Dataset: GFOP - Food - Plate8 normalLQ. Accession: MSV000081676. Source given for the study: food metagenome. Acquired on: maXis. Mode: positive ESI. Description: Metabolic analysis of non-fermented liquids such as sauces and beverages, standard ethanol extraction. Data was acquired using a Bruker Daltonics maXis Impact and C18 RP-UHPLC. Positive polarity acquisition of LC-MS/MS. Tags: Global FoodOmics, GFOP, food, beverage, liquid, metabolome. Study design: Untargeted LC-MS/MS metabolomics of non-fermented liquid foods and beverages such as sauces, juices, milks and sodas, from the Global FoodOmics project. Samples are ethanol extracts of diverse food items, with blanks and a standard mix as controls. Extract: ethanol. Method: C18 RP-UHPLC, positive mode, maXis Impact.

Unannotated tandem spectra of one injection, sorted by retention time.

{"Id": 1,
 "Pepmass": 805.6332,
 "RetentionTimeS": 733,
 "mz_values": [281.254, 310.290, 805.634],
 "intensity_values": [1, 1, 100]}

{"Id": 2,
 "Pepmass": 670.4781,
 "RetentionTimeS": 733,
 "mz_values": [309.285, 310.290, 635.461, 635.956, 667.470, 668.458, 668.968, 670.477],
 "intensity_values": [8, 2, 1, 1, 1, 3, 1, 100]}

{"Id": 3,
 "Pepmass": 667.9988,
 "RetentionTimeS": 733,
 "mz_values": [121.109, 265.259, 281.257, 283.269, 309.286, 310.290, 311.285, 393.217, 635.459, 635.952, 636.456],
 "intensity_values": [4, 4, 5, 4, 100, 25, 5, 4, 13, 8, 4]}

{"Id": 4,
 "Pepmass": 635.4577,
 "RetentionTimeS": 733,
 "mz_values": [283.270, 309.289, 632.454, 633.490, 635.456],
 "intensity_values": [7, 8, 6, 5, 100]}

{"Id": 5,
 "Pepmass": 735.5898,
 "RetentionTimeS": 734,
 "mz_values": [309.285, 670.478, 670.980, 671.481, 733.003, 733.249, 733.491, 733.747, 735.590],
 "intensity_values": [1, 3, 2, 1, 1, 1, 1, 1, 100]}

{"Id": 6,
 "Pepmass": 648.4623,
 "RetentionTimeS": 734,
 "mz_values": [307.268, 309.285, 310.288, 613.444, 645.437, 645.503, 646.442, 646.950, 648.463],
 "intensity_values": [1, 10, 2, 1, 2, 1, 2, 2, 100]}

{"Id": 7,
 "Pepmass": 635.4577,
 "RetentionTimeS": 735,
 "mz_values": [309.285, 632.456, 633.450, 635.456],
 "intensity_values": [14, 25, 15, 100]}

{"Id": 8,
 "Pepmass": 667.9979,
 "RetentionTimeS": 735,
 "mz_values": [281.250, 283.268, 309.287, 310.288, 311.293, 652.702, 664.455, 665.523],
 "intensity_values": [16, 13, 100, 27, 8, 6, 8, 7]}

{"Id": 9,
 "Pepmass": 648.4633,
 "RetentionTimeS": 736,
 "mz_values": [309.285, 310.290, 645.425, 646.444, 646.954, 648.463],
 "intensity_values": [8, 1, 1, 1, 1, 100]}

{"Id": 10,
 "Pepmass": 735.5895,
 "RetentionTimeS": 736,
 "mz_values": [309.284, 648.464, 648.967, 670.471, 670.980, 671.472, 732.504, 733.017, 733.246, 733.499, 733.746, 735.590],
 "intensity_values": [1, 1, 1, 1, 1, 1, 1, 1, 2, 3, 1, 100]}

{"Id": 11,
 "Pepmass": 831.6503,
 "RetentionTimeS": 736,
 "mz_values": [308.276, 309.286, 310.288, 831.650],
 "intensity_values": [1, 1, 1, 100]}

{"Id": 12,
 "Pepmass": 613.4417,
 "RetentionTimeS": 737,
 "mz_values": [269.259, 611.427, 613.441],
 "intensity_values": [1, 24, 100]}

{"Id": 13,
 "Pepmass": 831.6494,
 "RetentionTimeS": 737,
 "mz_values": [309.284, 310.290, 831.650],
 "intensity_values": [1, 1, 100]}

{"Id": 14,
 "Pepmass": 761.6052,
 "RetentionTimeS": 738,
 "mz_values": [626.453, 626.951, 761.607],
 "intensity_values": [1, 1, 100]}

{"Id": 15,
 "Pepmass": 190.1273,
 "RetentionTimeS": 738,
 "mz_values": [91.057, 106.067, 107.051, 120.083, 122.063, 130.071, 132.084, 133.050, 134.063, 144.084, 145.092, 146.064, 146.095, 147.070, 148.079, 158.074, 160.080, 161.087, 173.088, 174.095, 175.101, 190.127],
 "intensity_values": [3, 4, 7, 5, 5, 6, 4, 5, 16, 16, 100, 15, 12, 7, 20, 5, 43, 11, 19, 30, 10, 24]}

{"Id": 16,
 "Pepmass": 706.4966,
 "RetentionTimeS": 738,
 "mz_values": [117.095, 342.231, 351.233, 380.255, 380.755, 389.261, 409.275, 409.776, 438.300, 438.796, 447.297, 467.320, 467.818, 496.345, 505.348, 525.356, 670.478, 679.472, 702.501, 703.504, 704.514, 706.498],
 "intensity_values": [2, 2, 2, 2, 1, 2, 3, 2, 2, 1, 2, 4, 2, 2, 2, 2, 2, 3, 1, 6, 2, 100]}

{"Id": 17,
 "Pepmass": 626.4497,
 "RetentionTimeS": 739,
 "mz_values": [281.255, 283.270, 309.285, 310.289, 365.098, 559.024, 591.431, 623.044, 624.047, 624.375, 624.438, 624.932, 626.449],
 "intensity_values": [2, 1, 5, 1, 1, 1, 1, 8, 2, 1, 1, 1, 100]}

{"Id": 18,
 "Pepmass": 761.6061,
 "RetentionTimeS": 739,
 "mz_values": [626.448, 626.951, 627.454, 706.167, 706.491, 706.831, 761.605],
 "intensity_values": [3, 2, 1, 1, 1, 1, 100]}

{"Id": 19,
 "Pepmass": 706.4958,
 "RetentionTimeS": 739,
 "mz_values": [157.107, 186.126, 313.206, 380.253, 409.274, 438.292, 438.796, 447.302, 467.316, 467.817, 496.341, 505.340, 525.362, 554.890, 563.392, 604.432, 621.430, 679.477, 702.504, 703.501, 704.515, 706.496],
 "intensity_values": [1, 1, 1, 2, 3, 3, 2, 2, 3, 2, 2, 2, 2, 1, 2, 2, 2, 2, 2, 6, 2, 100]}

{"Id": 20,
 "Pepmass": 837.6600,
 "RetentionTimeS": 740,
 "mz_values": [269.252, 270.254, 309.285, 626.450, 833.582, 833.656, 834.586, 834.657, 835.538, 835.573, 835.656, 837.660],
 "intensity_values": [1, 1, 1, 1, 1, 8, 2, 6, 1, 1, 1, 100]}

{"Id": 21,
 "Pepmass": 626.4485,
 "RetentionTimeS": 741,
 "mz_values": [281.253, 283.268, 309.285, 414.990, 623.044, 623.536, 624.049, 624.538, 626.449],
 "intensity_values": [3, 2, 3, 1, 23, 2, 5, 2, 100]}

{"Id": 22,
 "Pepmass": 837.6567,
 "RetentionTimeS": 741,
 "mz_values": [269.255, 270.259, 309.282, 310.294, 343.231, 626.448, 784.537, 833.652, 833.906, 834.243, 834.495, 834.581, 834.657, 835.588, 835.656, 837.659],
 "intensity_values": [1, 1, 1, 1, 1, 1, 1, 17, 2, 1, 1, 5, 11, 2, 3, 100]}

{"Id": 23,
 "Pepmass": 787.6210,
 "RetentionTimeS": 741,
 "mz_values": [309.286, 784.213, 784.548, 784.883, 785.606, 787.621],
 "intensity_values": [2, 1, 1, 1, 1, 100]}

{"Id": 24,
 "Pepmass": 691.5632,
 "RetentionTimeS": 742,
 "mz_values": [307.274, 309.283, 591.430, 604.434, 604.941, 626.449, 626.951, 688.480, 688.974, 689.221, 689.482, 689.725, 691.563],
 "intensity_values": [2, 4, 1, 2, 2, 6, 2, 2, 3, 6, 7, 2, 100]}

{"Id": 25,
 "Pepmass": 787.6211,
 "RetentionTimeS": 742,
 "mz_values": [309.285, 784.216, 784.541, 784.882, 787.622],
 "intensity_values": [1, 1, 1, 1, 100]}

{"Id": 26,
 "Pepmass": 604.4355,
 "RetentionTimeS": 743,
 "mz_values": [307.275, 309.285, 601.420, 601.484, 602.416, 602.486, 604.435],
 "intensity_values": [3, 10, 6, 7, 5, 3, 100]}

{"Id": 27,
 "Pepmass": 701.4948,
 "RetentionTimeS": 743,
 "mz_values": [351.228, 380.252, 389.261, 409.273, 438.297, 438.804, 447.299, 467.313, 467.818, 496.337, 505.351, 525.369, 554.379, 554.879, 563.395, 604.431, 605.435, 621.438, 679.478, 699.475, 699.977, 701.495],
 "intensity_values": [3, 4, 3, 7, 5, 2, 3, 4, 2, 3, 4, 2, 3, 2, 2, 3, 2, 4, 2, 20, 5, 100]}

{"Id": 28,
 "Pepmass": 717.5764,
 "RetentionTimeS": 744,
 "mz_values": [283.269, 583.479, 715.511, 715.824, 717.577],
 "intensity_values": [1, 1, 2, 1, 100]}

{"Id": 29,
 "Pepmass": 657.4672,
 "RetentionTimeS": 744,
 "mz_values": [375.211, 654.432, 655.451, 655.952, 657.466],
 "intensity_values": [1, 2, 23, 1, 100]}

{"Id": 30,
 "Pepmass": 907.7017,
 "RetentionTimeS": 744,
 "mz_values": [295.268, 296.271, 309.284, 310.286, 907.701],
 "intensity_values": [2, 2, 2, 2, 100]}

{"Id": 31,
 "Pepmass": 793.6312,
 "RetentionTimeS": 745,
 "mz_values": [269.253, 770.202, 789.498, 789.547, 789.634, 790.551, 790.631, 791.550, 791.623, 791.785, 792.028, 793.630],
 "intensity_values": [1, 1, 1, 3, 3, 8, 3, 3, 1, 1, 1, 100]}

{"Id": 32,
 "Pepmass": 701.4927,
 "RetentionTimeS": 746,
 "mz_values": [175.134, 186.128, 331.205, 351.233, 380.250, 380.754, 409.271, 438.298, 438.799, 447.303, 467.316, 467.817, 496.339, 496.836, 505.340, 554.383, 621.432, 679.483, 698.467, 699.476, 699.975, 701.493],
 "intensity_values": [2, 1, 2, 2, 3, 2, 6, 5, 3, 3, 3, 2, 4, 3, 2, 3, 2, 2, 2, 23, 5, 100]}

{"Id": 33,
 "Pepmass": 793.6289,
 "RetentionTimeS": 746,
 "mz_values": [309.285, 789.556, 789.624, 790.222, 790.553, 790.629, 791.555, 791.786, 792.036, 793.630],
 "intensity_values": [2, 5, 4, 1, 14, 4, 5, 3, 2, 100]}

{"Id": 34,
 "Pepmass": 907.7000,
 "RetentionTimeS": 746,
 "mz_values": [296.270, 309.286, 310.287, 837.666, 907.700],
 "intensity_values": [1, 4, 2, 1, 100]}

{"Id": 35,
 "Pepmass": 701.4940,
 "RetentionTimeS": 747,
 "mz_values": [157.104, 351.235, 371.248, 380.251, 389.246, 409.276, 438.291, 447.304, 467.315, 467.817, 496.331, 496.832, 505.341, 525.359, 554.385, 563.386, 583.400, 679.471, 699.386, 699.475, 699.967, 701.494],
 "intensity_values": [2, 2, 2, 2, 2, 2, 4, 1, 2, 2, 2, 1, 2, 3, 2, 3, 1, 3, 2, 23, 2, 100]}

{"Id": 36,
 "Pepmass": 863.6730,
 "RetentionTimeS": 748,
 "mz_values": [295.270, 296.271, 309.283, 310.290, 863.673],
 "intensity_values": [1, 1, 1, 1, 100]}

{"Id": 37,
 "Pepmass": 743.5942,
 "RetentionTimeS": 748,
 "mz_values": [309.283, 310.290, 327.223, 722.995, 725.154, 725.474, 740.181, 740.502, 740.857, 741.053, 741.185, 741.514, 743.594],
 "intensity_values": [5, 2, 1, 1, 1, 1, 2, 4, 3, 1, 1, 2, 100]}

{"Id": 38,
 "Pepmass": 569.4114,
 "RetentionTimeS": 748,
 "mz_values": [295.075, 309.280, 552.420, 553.435, 567.398, 569.412],
 "intensity_values": [2, 3, 2, 2, 25, 100]}

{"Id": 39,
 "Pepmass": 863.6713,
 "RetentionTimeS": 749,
 "mz_values": [295.266, 296.277, 309.286, 310.287, 863.674],
 "intensity_values": [1, 1, 1, 1, 100]}

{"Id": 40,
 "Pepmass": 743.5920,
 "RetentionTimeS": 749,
 "mz_values": [309.285, 310.282, 467.305, 740.179, 740.255, 740.514, 740.855, 741.196, 743.595],
 "intensity_values": [8, 2, 1, 4, 2, 6, 2, 1, 100]}

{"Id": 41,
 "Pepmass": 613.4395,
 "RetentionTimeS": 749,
 "mz_values": [611.425, 613.439],
 "intensity_values": [21, 100]}

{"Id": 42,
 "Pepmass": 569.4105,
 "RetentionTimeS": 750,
 "mz_values": [309.283, 310.292, 339.099, 471.176, 552.433, 567.393, 569.413],
 "intensity_values": [9, 3, 2, 2, 3, 17, 100]}

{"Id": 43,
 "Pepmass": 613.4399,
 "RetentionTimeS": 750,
 "mz_values": [328.238, 611.426, 613.439],
 "intensity_values": [3, 22, 100]}

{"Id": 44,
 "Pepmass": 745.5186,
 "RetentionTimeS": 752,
 "mz_values": [309.285, 725.131, 743.503, 743.590, 745.517],
 "intensity_values": [2, 2, 24, 48, 100]}

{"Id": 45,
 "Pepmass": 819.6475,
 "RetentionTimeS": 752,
 "mz_values": [310.285, 468.323, 819.646],
 "intensity_values": [2, 1, 100]}

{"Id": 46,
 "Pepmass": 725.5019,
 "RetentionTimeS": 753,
 "mz_values": [186.128, 380.247, 409.276, 467.314, 706.830, 722.007, 722.237, 722.483, 723.493, 723.559, 723.596, 725.504],
 "intensity_values": [6, 6, 6, 7, 6, 7, 8, 11, 8, 7, 8, 100]}

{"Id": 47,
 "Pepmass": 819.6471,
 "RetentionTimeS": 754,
 "mz_values": [817.310, 817.805, 819.645],
 "intensity_values": [1, 1, 100]}

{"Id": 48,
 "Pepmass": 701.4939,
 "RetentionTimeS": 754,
 "mz_values": [467.318, 698.466, 699.479, 699.569, 699.977, 701.493],
 "intensity_values": [2, 2, 22, 11, 4, 100]}

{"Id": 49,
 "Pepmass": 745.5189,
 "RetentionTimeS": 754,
 "mz_values": [309.284, 725.501, 725.839, 743.502, 743.590, 745.518],
 "intensity_values": [3, 4, 4, 21, 27, 100]}

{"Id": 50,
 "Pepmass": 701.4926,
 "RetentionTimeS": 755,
 "mz_values": [313.204, 698.466, 699.474, 699.564, 699.972, 701.491],
 "intensity_values": [2, 1, 20, 33, 5, 100]}

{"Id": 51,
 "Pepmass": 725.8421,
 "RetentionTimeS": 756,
 "mz_values": [99.080, 309.288, 380.244, 389.263, 409.270, 409.778, 438.294, 447.301, 467.313, 496.838, 525.349, 554.381, 621.419, 661.545, 679.469, 722.236, 723.585, 724.137, 725.841],
 "intensity_values": [2, 3, 3, 3, 3, 3, 4, 4, 2, 3, 3, 3, 4, 2, 2, 4, 4, 2, 100]}

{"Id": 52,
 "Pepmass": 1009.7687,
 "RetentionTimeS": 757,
 "mz_values": [309.283, 310.287, 311.287, 1005.825, 1009.768],
 "intensity_values": [6, 6, 1, 1, 100]}

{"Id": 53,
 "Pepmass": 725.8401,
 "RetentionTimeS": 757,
 "mz_values": [309.284, 389.256, 409.270, 467.311, 496.337, 505.343, 554.387, 642.438, 679.469, 725.840],
 "intensity_values": [5, 3, 3, 3, 3, 3, 3, 3, 5, 100]}

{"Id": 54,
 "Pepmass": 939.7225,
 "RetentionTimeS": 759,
 "mz_values": [283.270, 284.271, 309.283, 310.286, 935.763, 936.769, 939.724],
 "intensity_values": [2, 1, 3, 1, 1, 1, 100]}

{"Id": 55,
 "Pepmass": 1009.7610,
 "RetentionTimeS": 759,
 "mz_values": [309.285, 310.285, 1005.812, 1009.767],
 "intensity_values": [4, 5, 2, 100]}

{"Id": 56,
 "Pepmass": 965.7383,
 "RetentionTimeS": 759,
 "mz_values": [309.283, 310.287, 311.287, 961.784, 962.790, 965.740],
 "intensity_values": [5, 3, 1, 1, 2, 100]}

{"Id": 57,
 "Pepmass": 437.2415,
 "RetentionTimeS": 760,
 "mz_values": [435.223, 437.241],
 "intensity_values": [7, 100]}

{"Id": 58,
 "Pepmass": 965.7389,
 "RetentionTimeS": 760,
 "mz_values": [309.282, 310.286, 311.294, 961.789, 962.785, 965.738],
 "intensity_values": [5, 3, 1, 1, 1, 100]}

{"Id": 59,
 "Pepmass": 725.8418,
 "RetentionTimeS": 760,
 "mz_values": [157.105, 186.124, 244.170, 351.228, 371.252, 380.243, 389.255, 409.766, 438.294, 447.300, 467.314, 496.336, 496.836, 505.338, 506.347, 525.361, 525.862, 554.380, 621.423, 679.473, 722.993, 725.840],
 "intensity_values": [1, 3, 1, 2, 2, 2, 3, 1, 4, 2, 3, 3, 1, 2, 1, 1, 2, 2, 2, 2, 1, 100]}

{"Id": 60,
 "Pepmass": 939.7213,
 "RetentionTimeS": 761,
 "mz_values": [283.270, 284.269, 309.285, 310.285, 939.723],
 "intensity_values": [2, 2, 7, 4, 100]}
